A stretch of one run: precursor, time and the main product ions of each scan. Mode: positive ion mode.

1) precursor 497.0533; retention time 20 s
strong (>30%): 214.9636 316.9887 334.9962
medium (5-30%): 170.9964 172.9531 196.9527 226.9638 232.9750 244.9740 274.9767

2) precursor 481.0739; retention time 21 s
strong (>30%): 198.9864 301.0087 319.0180
medium (5-30%): 180.9744 185.0294 216.9965 228.9947 240.9930 258.9986 282.9972

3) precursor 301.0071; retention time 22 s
strong (>30%): 198.9861 301.0079
medium (5-30%): 155.0190 173.0293 185.0293 216.9963 221.0514 228.9974 240.9886 258.9974

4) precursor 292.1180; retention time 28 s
strong (>30%): 122.0600 292.1162
medium (5-30%): 86.0966 123.0680 139.0383 144.1027 171.0652 228.1228 246.1336 260.0921

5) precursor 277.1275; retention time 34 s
strong (>30%): 259.1154 277.1257
medium (5-30%): 139.0503
weak (<5%): 84.0807 174.0151 174.1035 205.0827

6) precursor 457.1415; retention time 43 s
strong (>30%): 297.0319 315.0424
medium (5-30%): 110.9827 199.0636 217.0746 279.0235 298.1650

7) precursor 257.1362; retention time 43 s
strong (>30%): 257.1350
medium (5-30%): 95.0490 111.0437 123.0813 125.0023 197.0119 221.0805 239.0910
weak (<5%): 68.9972 70.0654

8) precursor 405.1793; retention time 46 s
strong (>30%): 199.0641 217.0751 245.0697
medium (5-30%): 151.1060 227.0599 263.0789 323.1511 341.1664 359.1728 391.1794

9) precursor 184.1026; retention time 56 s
strong (>30%): 184.1028
medium (5-30%): 56.9652 138.0550 138.0912 161.0125
weak (<5%): 53.9912 87.0438 125.0241

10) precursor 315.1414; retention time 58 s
strong (>30%): 315.1405
medium (5-30%): 87.0442 138.9354 163.0389 166.1677 231.0128 253.7552 255.1031 283.0961 297.1330

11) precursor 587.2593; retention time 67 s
strong (>30%): 201.0548
medium (5-30%): 160.0287 183.0442 203.0334 219.0654 251.0706 268.0971 269.0814 329.1133 373.1042

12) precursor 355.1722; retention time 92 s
strong (>30%): 355.1729
medium (5-30%): 76.0061 90.0092 191.1830 330.9160

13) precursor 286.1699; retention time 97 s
strong (>30%): 286.1714
medium (5-30%): 104.1069 215.1093 242.1307 254.0890 268.1612 271.8957

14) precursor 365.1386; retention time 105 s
strong (>30%): 347.1673 365.1335
medium (5-30%): 102.0997 154.1383

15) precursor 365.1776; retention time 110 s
strong (>30%): 347.1682 365.1783
medium (5-30%): 199.9867 357.7035

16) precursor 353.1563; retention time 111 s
strong (>30%): 353.1581
medium (5-30%): 69.0984 76.9029 244.9383 286.3209 293.1374

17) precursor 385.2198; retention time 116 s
strong (>30%): 385.2216
medium (5-30%): 219.0186 237.0276 367.1717 367.2120 374.9865

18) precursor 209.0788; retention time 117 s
strong (>30%): 178.0625 194.0574 209.0791
medium (5-30%): 166.0625 179.0339 181.0859
weak (<5%): 121.0648 136.0518 151.0754 163.0390

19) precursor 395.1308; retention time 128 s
strong (>30%): 395.1266
medium (5-30%): 128.0617 232.0697 233.0788 261.0090 297.7753 335.3493

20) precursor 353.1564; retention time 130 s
strong (>30%): 353.1574
medium (5-30%): 335.1470
weak (<5%): 70.0656 335.1840

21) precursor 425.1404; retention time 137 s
strong (>30%): 425.1409
medium (5-30%): 57.0254 62.0478 72.0661 143.0860 211.2455 407.2058

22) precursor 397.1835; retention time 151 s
strong (>30%): 397.1831
medium (5-30%): 70.0655 112.0870 139.0501 337.2011 379.1748
weak (<5%): 123.0432 266.1496 281.1360 381.0161

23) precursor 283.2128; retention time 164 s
strong (>30%): 70.0655 112.0870
medium (5-30%): 283.2131

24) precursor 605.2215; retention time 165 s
strong (>30%): 605.2165
medium (5-30%): 185.0424 189.0528 427.1364 442.1588 443.1686
weak (<5%): 73.0091 315.0536 388.4548 422.7100

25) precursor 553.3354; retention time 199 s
strong (>30%): 553.3418
medium (5-30%): 125.0957 251.1263 267.1572 283.0319 309.1680 325.1075 335.1841 353.1947 437.2119

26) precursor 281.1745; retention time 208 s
strong (>30%): 107.0492 127.1118 133.0648 135.0804 155.1069 187.1118 195.1018 263.1646 263.2116 281.1732

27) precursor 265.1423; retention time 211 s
strong (>30%): 265.1424
medium (5-30%): 93.0701 95.0492 95.0860 99.0442 121.1011 161.0962 187.1121 205.1220 247.1328

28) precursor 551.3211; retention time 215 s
strong (>30%): 551.3235
medium (5-30%): 97.0651 107.0853 135.0805 251.1258 309.1667 335.1832 409.2218 435.2338 493.2785

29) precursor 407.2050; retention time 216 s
strong (>30%): 407.2017
medium (5-30%): 93.0700 99.0440 107.0855 125.0958 127.1117 135.0806 149.0955 153.0912 389.1946

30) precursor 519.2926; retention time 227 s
strong (>30%): 519.2891
medium (5-30%): 71.0492 99.0444 107.0854 119.0853 123.0802 125.0964 127.1119 135.0802 163.1116

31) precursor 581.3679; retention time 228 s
strong (>30%): 581.3687
medium (5-30%): 89.0600 165.0899 167.0707 184.0722 293.1723 337.1990 381.2254 465.2835 523.3260

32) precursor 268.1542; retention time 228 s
strong (>30%): 57.0340 97.0649 99.0805 120.0445 218.1179 268.1568
medium (5-30%): 152.0708 188.1072 200.1071 250.1441

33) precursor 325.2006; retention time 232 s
strong (>30%): 71.0494 95.0855 97.0648 99.0443 109.1013 165.0914 289.1797 307.1899 325.1992
medium (5-30%): 123.0808

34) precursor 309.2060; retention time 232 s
strong (>30%): 291.1955 309.2044
medium (5-30%): 71.0859 93.0700 95.0855 99.0441 99.0806 107.0856 151.1121 273.1843

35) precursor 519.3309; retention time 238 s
strong (>30%): 519.3262
medium (5-30%): 81.0700 89.0599 107.0856 121.0648 125.0962 135.0807 145.1015 149.0964 161.0966

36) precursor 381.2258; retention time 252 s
strong (>30%): 381.2275
medium (5-30%): 81.0700 93.0701 95.0493 107.0856 125.0963 147.1168 163.0286 201.1277 209.1174

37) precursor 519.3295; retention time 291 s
strong (>30%): 519.3338
medium (5-30%): 81.0702 95.0855 107.0855 109.0646 109.1014 123.0802 125.0960 135.0807 317.1723

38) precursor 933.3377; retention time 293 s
strong (>30%): 149.0598 197.0122 267.0546 371.0806 451.0370 469.0485 619.2249
medium (5-30%): 215.0227 285.0650 327.0552

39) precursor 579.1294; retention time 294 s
strong (>30%): 150.9841 212.9847 239.0004 265.0159 283.0266
medium (5-30%): 105.0336 177.0001 194.9734 220.9897 306.0422

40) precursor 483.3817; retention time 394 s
strong (>30%): 483.3823
medium (5-30%): 57.0704 89.0598 95.0857 97.1011 125.0963 163.1129 227.7579 319.1387
weak (<5%): 307.7660

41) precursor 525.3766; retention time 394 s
strong (>30%): 525.3762
medium (5-30%): 66.9249 89.0597 149.9939 395.7622 400.2871

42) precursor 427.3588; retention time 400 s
strong (>30%): 57.0704 69.0702 81.0701 95.0855 107.0860 109.1013 121.1012 145.1011 191.1065 409.3466

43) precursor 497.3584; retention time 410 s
strong (>30%): 381.2764
medium (5-30%): 57.0704 423.2891 439.3159 479.3474

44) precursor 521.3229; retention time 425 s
strong (>30%): 521.3221
medium (5-30%): 56.0299 57.9584 62.9822 86.0574 108.0545 265.1404 480.3514

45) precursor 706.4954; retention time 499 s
strong (>30%): 383.1408 439.2050 495.2671 551.3291
medium (5-30%): 57.0704 266.7805 327.0793 397.9202 607.3934 663.4532

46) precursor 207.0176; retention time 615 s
strong (>30%): 115.9640 133.9746
medium (5-30%): 116.9718 156.9906 165.9910 184.0015

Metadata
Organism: Homo sapiens
MS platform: Q Exactive
This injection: method: C18 reverse phase, positive ESI, Q Exactive; time: day 22; material: skin swab; clinical group: Staphylococcus aureus device infection; treatment: bacteriophage therapy with antibiotics; extract: ethanol-water (1:1)
Study: Bacteriophage
Tags: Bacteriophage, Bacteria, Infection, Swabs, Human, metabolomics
